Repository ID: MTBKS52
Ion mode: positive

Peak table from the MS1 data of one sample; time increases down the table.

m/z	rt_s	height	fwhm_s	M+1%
364.350	837	1.0e1	4	-
182.963	838	3.1e1	5	-
125.974	839	1.2e1	5	-
795.555	839	7.1e0	4	-
113.969	839	1.6e1	4	-
658.499	839	1.2e1	7	-
140.995	840	4.6e1	18	-
100.012	841	2.3e1	34	-
144.985	841	1.8e1	4	-
256.923	841	1.0e1	5	-
145.957	842	3.2e1	14	-
182.967	842	3.1e1	5	-
125.969	842	9.9e0	7	-
571.473	842	6.1e0	3	-
153.958	842	6.1e0	4	-
835.602	842	6.1e0	3	-
223.989	842	1.9e1	4	-
112.090	842	1.0e1	4	-
141.975	843	5.5e1	6	-
142.990	843	2.0e1	8	-
141.955	844	1.7e1	6	-
337.268	844	1.5e1	9	-
156.990	845	1.2e1	4	-
245.880	845	2.2e1	12	-
113.966	845	1.6e1	6	-
834.593	845	1.2e1	6	-
117.962	845	1.1e1	5	-
112.517	846	3.5e1	21	-
284.910	846	2.0e1	9	-
377.326	846	7.1e0	3	-
182.963	846	3.4e1	9	-
243.888	847	4.9e1	19	-
141.986	847	4.0e1	5	-
101.073	847	1.9e1	4	-
524.465	847	7.1e0	5	-
422.373	848	1.6e1	4	-
790.592	848	1.3e1	3	-
114.018	848	1.3e1	4	-
103.956	848	6.1e0	3	-
102.088	848	6.1e0	5	-
100.959	849	1.2e1	5	-
498.369	849	6.1e0	5	-
279.236	850	4.9e1	7	-
223.994	850	1.8e1	6	-
380.337	850	1.3e1	7	-
243.889	851	4.7e1	3	-
165.991	851	1.8e1	5	-
443.332	851	1.4e1	5	-
101.509	851	1.0e1	6	-
337.152	851	9.1e0	5	-
702.538	851	1.2e1	3	-
145.954	852	3.0e1	7	-
138.979	852	1.2e1	7	-
311.246	852	9.1e0	3	-
335.267	852	1.7e1	8	-
141.960	853	2.7e1	6	-
142.991	853	1.9e1	3	-
570.447	853	1.9e1	3	-
588.548	853	9.2e0	5	-
141.986	854	4.4e1	3	-
335.154	854	2.2e1	4	-
182.196	854	8.7e0	4	-
453.772	854	8.1e0	6	-
604.551	854	1.0e1	3	-
618.584	854	9.1e0	5	-
433.235	855	7.1e0	6	-
243.886	855	5.0e1	4	-
241.890	855	1.4e1	5	-
186.981	856	3.7e1	12	-
408.364	856	1.5e1	4	-
554.444	856	1.1e1	6	-
733.456	856	4.3e1	6	-
711.475	856	3.5e1	5	-
117.959	856	1.0e1	9	-
524.512	856	9.1e0	4	-
443.347	856	7.1e0	5	-
511.450	856	6.1e0	4	-
733.441	857	3.4e1	8	-
712.452	857	2.0e1	3	-
539.170	857	1.2e1	4	-
146.981	857	9.2e0	12	-
258.890	857	6.3e0	5	-
532.402	857	3.3e1	5	-
115.965	858	3.1e1	32	-
600.413	858	2.7e1	5	-
570.581	858	9.1e0	6	-
617.415	858	4.6e1	5	-
492.452	858	8.0e0	5	-
101.969	858	7.4e0	5	-
457.348	858	7.1e0	5	-
633.417	859	4.2e1	8	-
592.570	859	1.3e1	4	-
114.014	859	1.3e1	6	-
484.390	859	7.1e0	6	-
606.586	860	1.2e1	3	-
113.961	860	1.0e1	5	-
490.440	860	8.1e0	5	-
633.410	860	4.2e1	4	-
142.990	860	2.0e1	5	-
110.017	860	1.5e1	3	-
